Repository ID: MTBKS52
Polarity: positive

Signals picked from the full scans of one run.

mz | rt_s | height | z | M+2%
265.153 | 200 | 1.8e1 | - | -
182.980 | 200 | 9.1e0 | - | -
110.017 | 200 | 1.5e1 | - | -
100.510 | 200 | 1.4e1 | - | -
130.006 | 200 | 6.5e0 | - | -
263.146 | 201 | 1.3e1 | - | -
178.062 | 202 | 2.3e1 | - | -
190.053 | 203 | 5.0e1 | - | -
464.177 | 203 | 2.0e1 | - | -
154.998 | 203 | 1.2e1 | - | -
110.021 | 203 | 9.1e0 | - | -
145.089 | 204 | 1.1e1 | - | -
131.972 | 204 | 7.1e0 | - | -
186.956 | 205 | 2.6e1 | - | -
236.945 | 206 | 7.1e0 | - | -
155.003 | 207 | 1.5e1 | - | -
102.016 | 207 | 7.5e0 | - | -
159.971 | 208 | 9.1e0 | - | -
102.012 | 208 | 7.1e0 | - | -
100.507 | 208 | 9.0e0 | - | -
145.932 | 209 | 1.3e1 | - | -
112.019 | 209 | 1.3e1 | - | -
158.008 | 211 | 1.7e1 | - | -
391.200 | 211 | 1.2e1 | - | -
128.954 | 211 | 3.6e1 | - | -
110.017 | 212 | 1.1e1 | - | -
111.981 | 213 | 1.5e1 | - | -
440.001 | 214 | 1.1e1 | - | -
100.508 | 214 | 1.0e1 | - | -
139.028 | 214 | 7.1e0 | - | -
145.933 | 214 | 1.2e1 | - | -
185.987 | 214 | 8.1e0 | - | -
111.020 | 215 | 3.4e1 | - | -
144.081 | 215 | 8.1e0 | - | -
295.125 | 215 | 1.4e1 | - | -
130.966 | 216 | 4.2e1 | - | -
112.013 | 216 | 1.3e1 | - | -
436.177 | 216 | 1.3e1 | - | -
158.005 | 218 | 1.4e1 | - | -
100.511 | 218 | 1.1e1 | - | -
130.158 | 218 | 2.2e1 | - | -
117.958 | 218 | 7.1e0 | - | -
177.055 | 219 | 3.5e1 | - | -
159.969 | 219 | 8.1e0 | - | -
115.968 | 219 | 1.2e1 | - | -
143.952 | 221 | 7.1e0 | - | -
130.969 | 221 | 4.2e1 | - | -
452.179 | 221 | 1.4e1 | - | -
114.973 | 221 | 9.5e0 | - | -
611.160 | 222 | 1.8e1 | - | -
102.090 | 222 | 2.6e1 | - | -
142.965 | 222 | 8.1e0 | - | -
130.968 | 223 | 5.2e1 | - | -
128.952 | 223 | 4.2e1 | - | -
128.955 | 225 | 4.0e1 | - | -
143.959 | 225 | 8.1e0 | - | -
408.192 | 226 | 3.4e1 | - | -
112.959 | 226 | 7.1e0 | - | -
182.983 | 227 | 7.1e0 | - | -
680.072 | 227 | 3.7e1 | - | -
607.610 | 228 | 5.4e1 | 1 | -
1162.312 | 228 | 5.2e1 | - | -
1216.235 | 228 | 3.6e1 | - | -
585.503 | 228 | 1.3e1 | - | -
681.074 | 228 | 4.3e1 | - | -
607.598 | 228 | 4.2e1 | - | -
637.080 | 228 | 7.1e0 | - | -
603.133 | 229 | 4.8e1 | - | -
112.019 | 229 | 1.1e1 | - | -
185.991 | 230 | 1.1e1 | - | -
102.092 | 231 | 2.1e1 | - | -
111.985 | 231 | 1.5e1 | - | -
409.196 | 232 | 2.0e1 | - | -
155.002 | 233 | 1.6e1 | - | -
341.142 | 233 | 1.1e1 | - | -
169.049 | 234 | 2.4e1 | - | -
209.154 | 235 | 5.0e1 | - | -
633.149 | 235 | 3.0e1 | - | -
102.095 | 235 | 2.0e1 | - | -
114.974 | 235 | 7.1e0 | - | -
643.148 | 236 | 5.8e1 | - | -
664.577 | 236 | 1.9e1 | - | -
100.510 | 236 | 9.1e0 | - | -
544.036 | 236 | 8.1e0 | - | -
110.021 | 237 | 1.4e1 | - | -
201.001 | 238 | 7.1e0 | - | -
727.214 | 238 | 5.7e1 | 1 | -
757.224 | 238 | 4.6e1 | - | -
186.960 | 239 | 3.1e1 | - | -
143.966 | 239 | 7.1e0 | - | -
128.951 | 239 | 3.9e1 | - | -
115.965 | 239 | 1.3e1 | - | -
158.005 | 240 | 1.5e1 | - | -
209.163 | 242 | 1.6e1 | - | -
236.945 | 242 | 7.1e0 | - | -
154.992 | 243 | 2.5e1 | - | -
582.150 | 243 | 1.1e1 | - | -
620.062 | 243 | 1.9e1 | - | -
102.013 | 243 | 7.1e0 | - | -
310.043 | 244 | 1.9e1 | - | -
432.299 | 244 | 1.1e1 | - | -
330.553 | 244 | 3.0e1 | - | -
569.158 | 244 | 2.8e1 | - | -
584.114 | 244 | 1.6e1 | - | -
1153.298 | 244 | 1.4e1 | - | -
591.610 | 245 | 4.1e1 | - | -
618.575 | 245 | 2.5e1 | - | -
660.093 | 245 | 1.3e1 | - | -
787.232 | 246 | 2.5e1 | - | -
611.170 | 246 | 3.5e1 | - | -
581.150 | 246 | 1.4e1 | - | -
169.978 | 246 | 9.5e0 | - | -
611.155 | 247 | 4.6e1 | - | -
610.297 | 247 | 7.1e0 | - | -
156.980 | 247 | 7.1e0 | - | -
492.115 | 248 | 4.7e1 | - | -
145.931 | 249 | 1.3e1 | - | -
339.087 | 250 | 1.9e1 | - | -
659.083 | 250 | 1.2e1 | - | -
112.015 | 251 | 1.5e1 | - | -
569.181 | 251 | 1.5e1 | - | -
115.968 | 252 | 1.0e1 | - | -
143.966 | 252 | 1.1e1 | - | -
114.971 | 252 | 1.0e1 | - | -
128.953 | 253 | 4.4e1 | - | -
102.094 | 253 | 1.9e1 | - | -
100.510 | 254 | 1.3e1 | - | -
611.168 | 256 | 1.8e1 | 1 | -
145.926 | 256 | 9.1e0 | - | -
102.016 | 257 | 8.7e0 | - | -
529.049 | 257 | 3.9e1 | - | -
325.044 | 257 | 2.3e1 | - | -
618.139 | 257 | 2.1e1 | - | -
1211.301 | 258 | 1.5e1 | - | -
420.099 | 259 | 3.5e1 | - | -
327.170 | 263 | 5.1e1 | - | -
621.212 | 263 | 1.2e1 | - | -
356.105 | 263 | 8.1e0 | - | -
614.283 | 263 | 5.4e1 | - | -
591.204 | 263 | 3.3e1 | - | -
427.035 | 263 | 2.8e1 | - | -
569.215 | 263 | 2.4e1 | - | -
516.032 | 264 | 1.7e1 | - | -
577.161 | 264 | 1.1e1 | - | -
143.113 | 265 | 6.4e0 | - | -
647.170 | 265 | 5.8e1 | - | -
1302.265 | 265 | 5.8e1 | 1 | -
724.083 | 265 | 1.0e1 | - | -
681.099 | 266 | 3.0e1 | - | -
1305.287 | 266 | 1.6e1 | - | -
635.070 | 267 | 4.4e1 | - | -
139.024 | 267 | 7.1e0 | - | -
557.136 | 267 | 5.7e1 | - | -
588.061 | 267 | 3.2e1 | - | -
102.094 | 267 | 2.2e1 | - | -
100.512 | 268 | 1.1e1 | - | -
249.989 | 268 | 8.0e0 | - | -
112.016 | 269 | 1.9e1 | - | -
114.972 | 269 | 1.2e1 | - | -
128.956 | 270 | 4.9e1 | - | -
736.753 | 270 | 1.7e1 | - | -
112.961 | 270 | 1.7e1 | - | -
110.019 | 270 | 1.3e1 | - | -
771.204 | 270 | 8.1e0 | - | -
111.518 | 270 | 7.1e0 | - | -
482.240 | 270 | 3.9e1 | - | -
169.978 | 271 | 1.0e1 | - | -
143.962 | 271 | 1.0e1 | - | -
593.157 | 272 | 1.8e1 | - | -
111.981 | 274 | 1.5e1 | - | -
201.011 | 275 | 1.1e1 | - | -
110.022 | 276 | 1.1e1 | - | -
130.971 | 276 | 5.4e1 | - | -
142.974 | 277 | 6.1e0 | - | -
115.967 | 278 | 1.8e1 | - | -
100.508 | 278 | 1.4e1 | - | -
110.017 | 278 | 1.0e1 | - | -
385.134 | 278 | 7.4e0 | - | -
107.068 | 278 | 7.1e0 | - | -
112.959 | 278 | 1.1e1 | - | -
625.170 | 279 | 1.5e1 | - | -
185.986 | 279 | 8.1e0 | - | -
358.144 | 279 | 4.2e1 | - | -
757.196 | 280 | 2.3e1 | - | -
758.215 | 280 | 1.1e1 | - | -
117.931 | 281 | 8.1e0 | - | -
469.111 | 282 | 3.5e1 | - | -
128.954 | 283 | 4.9e1 | - | -
155.004 | 283 | 2.4e1 | - | -
112.020 | 283 | 1.5e1 | - | -
139.021 | 283 | 8.8e0 | - | -
130.009 | 283 | 7.1e0 | - | -
186.962 | 284 | 3.3e1 | - | -
451.122 | 285 | 1.0e1 | - | -
156.967 | 285 | 9.1e0 | - | -
655.180 | 285 | 2.5e1 | - | -
117.936 | 286 | 1.0e1 | - | -
114.970 | 286 | 9.1e0 | - | -
182.978 | 287 | 1.0e1 | - | -
102.093 | 288 | 2.2e1 | - | -
128.951 | 289 | 4.8e1 | - | -
115.962 | 289 | 1.5e1 | - | -
207.064 | 290 | 2.8e1 | - | -
112.015 | 290 | 2.0e1 | - | -
499.125 | 291 | 3.1e1 | - | -
1331.273 | 291 | 1.0e1 | - | -
177.058 | 292 | 5.8e1 | - | -
595.171 | 292 | 3.2e1 | - | -
1300.269 | 292 | 1.5e1 | - | -
147.043 | 292 | 7.1e0 | - | -
824.134 | 292 | 5.2e1 | - | -
826.143 | 293 | 1.4e1 | - | -
117.940 | 293 | 1.3e1 | - | -
154.998 | 293 | 2.2e1 | - | -
364.225 | 294 | 5.4e1 | - | -
115.964 | 294 | 1.1e1 | - | -
112.964 | 295 | 1.2e1 | - | -
302.079 | 296 | 7.1e0 | - | -
111.980 | 297 | 1.6e1 | - | -
111.521 | 297 | 9.1e0 | - | -
110.020 | 297 | 1.7e1 | - | -
100.510 | 297 | 1.1e1 | - | -
579.178 | 298 | 3.3e1 | - | -
182.190 | 298 | 4.1e1 | - | -
184.979 | 299 | 7.3e0 | - | -
114.972 | 300 | 1.3e1 | - | -
137.977 | 300 | 6.1e0 | - | -
156.971 | 300 | 1.1e1 | - | -
102.093 | 301 | 2.3e1 | - | -
182.991 | 302 | 1.3e1 | - | -
569.321 | 302 | 2.8e1 | - | -
182.191 | 303 | 7.1e0 | - | -
169.980 | 304 | 1.2e1 | - | -
145.929 | 304 | 1.3e1 | - | -
111.020 | 305 | 5.1e1 | - | -
562.035 | 305 | 9.1e0 | - | -
130.970 | 305 | 4.8e1 | - | -
653.173 | 306 | 4.5e1 | - | -
207.067 | 306 | 4.1e1 | - | -
156.967 | 306 | 8.9e0 | - | -
159.966 | 307 | 1.2e1 | - | -
102.017 | 307 | 1.0e1 | - | -
742.206 | 307 | 3.4e1 | - | -
772.219 | 309 | 3.4e1 | - | -
186.958 | 309 | 3.9e1 | - | -
112.964 | 309 | 1.3e1 | - | -
241.881 | 310 | 9.8e0 | - | -
477.284 | 312 | 3.8e1 | - | -
609.191 | 312 | 7.1e0 | - | -
171.993 | 312 | 1.3e1 | - | -
566.241 | 312 | 8.1e0 | - | -
128.954 | 313 | 5.6e1 | - | -
145.934 | 313 | 1.6e1 | - | -
115.965 | 314 | 1.5e1 | - | -
111.018 | 314 | 4.2e1 | - | -
102.093 | 314 | 2.3e1 | - | -
100.508 | 314 | 1.5e1 | - | -
741.203 | 315 | 3.1e1 | - | -
117.952 | 315 | 1.0e1 | - | -
741.188 | 315 | 3.4e1 | - | -
112.017 | 316 | 2.6e1 | - | -
201.013 | 316 | 1.6e1 | - | -
169.983 | 317 | 1.0e1 | - | -
590.079 | 318 | 2.8e1 | - | -
1531.326 | 318 | 2.1e1 | - | -
509.134 | 318 | 8.1e0 | - | -
633.089 | 318 | 2.8e1 | - | -
636.036 | 318 | 1.0e1 | - | -
102.030 | 319 | 1.1e1 | - | -
111.521 | 319 | 7.1e0 | - | -
115.968 | 319 | 2.4e1 | - | -
145.931 | 321 | 1.6e1 | - | -
114.975 | 321 | 1.0e1 | - | -
177.056 | 322 | 2.7e1 | - | -
102.093 | 322 | 1.9e1 | - | -
111.987 | 322 | 1.8e1 | - | -
158.002 | 322 | 1.4e1 | - | -
171.988 | 322 | 1.0e1 | - | -
102.013 | 323 | 8.1e0 | - | -
112.017 | 324 | 2.4e1 | - | -
169.978 | 324 | 1.9e1 | - | -
845.210 | 324 | 4.4e1 | - | -
131.966 | 324 | 8.1e0 | - | -
502.173 | 325 | 3.1e1 | - | -
158.004 | 326 | 1.4e1 | - | -
154.997 | 326 | 2.4e1 | - | -
115.964 | 326 | 1.6e1 | - | -
186.958 | 327 | 4.3e1 | 1 | -
236.944 | 327 | 1.1e1 | - | -
491.126 | 327 | 1.0e1 | - | -
100.511 | 327 | 1.3e1 | - | -
185.981 | 328 | 1.0e1 | - | -
128.955 | 329 | 4.7e1 | - | -
207.064 | 329 | 1.1e1 | - | -
303.885 | 329 | 7.1e0 | - | -
711.203 | 329 | 3.6e1 | - | -
112.014 | 329 | 2.2e1 | - | -
509.150 | 329 | 1.3e1 | - | -
201.013 | 330 | 1.1e1 | - | -
331.084 | 331 | 3.3e1 | - | -
111.983 | 331 | 2.5e1 | - | -
169.980 | 331 | 1.3e1 | - | -
112.965 | 331 | 1.2e1 | - | -
114.968 | 331 | 8.9e0 | - | -
155.978 | 331 | 7.6e0 | - | -
515.159 | 332 | 5.3e1 | - | -
171.993 | 332 | 1.3e1 | - | -
110.021 | 333 | 1.4e1 | - | -
128.950 | 333 | 3.8e1 | - | -
835.289 | 334 | 2.2e1 | - | -
177.054 | 334 | 1.2e1 | - | -
143.960 | 334 | 1.2e1 | - | -
114.973 | 335 | 1.4e1 | - | -
145.927 | 335 | 1.6e1 | - | -
102.093 | 336 | 2.1e1 | - | -
185.988 | 336 | 1.3e1 | - | -
112.519 | 336 | 6.8e0 | - | -
565.183 | 338 | 7.2e0 | - | -
117.935 | 338 | 7.1e0 | - | -
719.227 | 339 | 4.6e1 | 1 | -
154.995 | 340 | 2.9e1 | - | -
201.011 | 340 | 1.4e1 | - | -
102.015 | 341 | 7.4e0 | - | -
156.969 | 342 | 9.1e0 | - | -
126.965 | 342 | 7.1e0 | - | -
149.955 | 342 | 1.0e1 | - | -
112.958 | 343 | 1.0e1 | - | -
143.962 | 343 | 1.4e1 | - | -
115.967 | 343 | 1.2e1 | - | -
186.961 | 344 | 3.8e1 | - | -
100.509 | 344 | 1.6e1 | - | -
139.991 | 344 | 1.3e1 | - | -
100.013 | 345 | 7.1e0 | - | -
186.959 | 347 | 4.2e1 | - | -
155.001 | 347 | 2.6e1 | - | -
112.015 | 347 | 2.9e1 | - | -
550.138 | 347 | 2.4e1 | - | -
158.006 | 347 | 1.4e1 | - | -
115.963 | 348 | 2.0e1 | - | -
114.971 | 348 | 1.3e1 | - | -
207.066 | 348 | 1.3e1 | - | -
149.947 | 349 | 6.7e0 | - | -
746.224 | 350 | 2.4e1 | - | -
689.198 | 350 | 8.1e0 | - | -
128.953 | 350 | 5.3e1 | - | -
142.986 | 350 | 8.9e0 | - | -
125.965 | 350 | 6.4e0 | - | -
201.009 | 351 | 1.3e1 | - | -
156.974 | 351 | 1.2e1 | - | -
126.960 | 351 | 8.1e0 | - | -
111.524 | 352 | 8.1e0 | - | -
169.975 | 353 | 1.3e1 | - | -
139.984 | 353 | 1.0e1 | - | -
102.018 | 353 | 7.1e0 | - | -
233.992 | 354 | 2.6e1 | - | -
139.039 | 354 | 5.7e1 | - | -
121.028 | 354 | 2.1e1 | - | -
250.994 | 355 | 2.2e1 | - | -
102.013 | 356 | 8.3e0 | - | -
111.520 | 356 | 8.1e0 | - | -
128.955 | 357 | 5.1e1 | - | -
201.013 | 358 | 1.3e1 | - | -
149.953 | 358 | 1.0e1 | - | -
102.092 | 358 | 2.3e1 | - | -
112.959 | 358 | 1.8e1 | - | -
177.056 | 359 | 8.1e0 | - | -
805.226 | 359 | 3.2e1 | - | -
145.934 | 359 | 1.0e1 | - | -
139.988 | 359 | 8.1e0 | - | -
185.988 | 360 | 1.2e1 | - | -
154.998 | 361 | 2.6e1 | - | -
111.980 | 362 | 1.9e1 | - | -
171.998 | 362 | 1.8e1 | - | -
129.961 | 362 | 7.1e0 | - | -
115.966 | 363 | 2.0e1 | - | -
891.353 | 363 | 2.0e1 | - | -
177.055 | 365 | 1.8e1 | - | -
155.001 | 365 | 2.7e1 | - | -
139.993 | 365 | 1.5e1 | - | -
111.519 | 366 | 1.1e1 | - | -
186.962 | 366 | 4.6e1 | - | -
102.093 | 366 | 2.1e1 | - | -
169.974 | 367 | 1.8e1 | - | -
114.976 | 367 | 1.0e1 | - | -
139.989 | 369 | 1.2e1 | - | -
171.992 | 370 | 1.5e1 | - | -
236.941 | 370 | 7.1e0 | - | -
169.981 | 370 | 2.2e1 | - | -
258.887 | 370 | 1.0e1 | - | -
130.015 | 370 | 7.1e0 | - | -
112.964 | 371 | 1.5e1 | - | -
112.018 | 373 | 3.1e1 | - | -
156.968 | 374 | 1.4e1 | - | -
117.964 | 374 | 7.1e0 | - | -
159.962 | 375 | 1.4e1 | - | -
157.999 | 376 | 1.8e1 | - | -
102.019 | 376 | 7.4e0 | - | -
111.989 | 377 | 2.3e1 | - | -
689.205 | 377 | 1.5e1 | - | -
184.982 | 377 | 1.1e1 | - | -
